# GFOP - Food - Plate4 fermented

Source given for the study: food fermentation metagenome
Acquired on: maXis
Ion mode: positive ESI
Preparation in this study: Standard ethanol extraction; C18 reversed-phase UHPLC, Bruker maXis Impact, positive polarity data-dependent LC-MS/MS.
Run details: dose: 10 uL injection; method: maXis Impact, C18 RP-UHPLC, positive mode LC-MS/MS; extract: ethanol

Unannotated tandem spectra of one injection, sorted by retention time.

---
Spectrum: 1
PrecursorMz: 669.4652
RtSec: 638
masses: [173.1509,622.0336,669.4665]
heights: [3.1,2.9,100.0]

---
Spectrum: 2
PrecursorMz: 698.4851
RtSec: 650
masses: [190.9044,203.0512,603.5364,698.4851]
heights: [8.0,5.5,3.7,100.0]

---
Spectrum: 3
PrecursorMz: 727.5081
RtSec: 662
masses: [173.1559,191.9045,685.4374,727.5084]
heights: [5.5,3.2,4.3,100.0]

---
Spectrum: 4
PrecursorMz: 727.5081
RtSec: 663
masses: [190.9006,727.5079]
heights: [4.3,100.0]

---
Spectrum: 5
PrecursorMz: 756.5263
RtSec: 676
masses: [208.9098,756.5321]
heights: [4.3,100.0]

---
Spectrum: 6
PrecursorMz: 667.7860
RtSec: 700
masses: [447.2903,651.4350,652.1094,667.7863]
heights: [3.9,6.3,3.8,100.0]

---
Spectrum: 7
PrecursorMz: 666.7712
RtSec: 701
masses: [651.4407,651.7731,666.7711]
heights: [10.1,8.3,100.0]

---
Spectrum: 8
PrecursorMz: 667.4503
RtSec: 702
masses: [135.0043,226.9515,313.1948,651.4398,651.7615,667.4509]
heights: [5.4,4.2,5.0,6.4,6.3,100.0]

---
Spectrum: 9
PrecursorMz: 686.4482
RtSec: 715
masses: [132.9875,226.9505,394.2418,417.2478,452.2885,649.4188,670.7874,671.1076,683.4252,686.4521]
heights: [5.9,4.1,4.6,4.6,4.2,4.0,5.7,4.2,4.0,100.0]

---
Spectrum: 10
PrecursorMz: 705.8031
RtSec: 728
masses: [690.1273,690.4642,705.8007]
heights: [6.7,11.1,100.0]

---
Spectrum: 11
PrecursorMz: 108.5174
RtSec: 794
masses: [57.9375,72.9378,90.9490,97.0102,99.9484,101.9469,106.0137]
heights: [79.1,38.7,32.5,75.0,65.1,34.6,100.0]
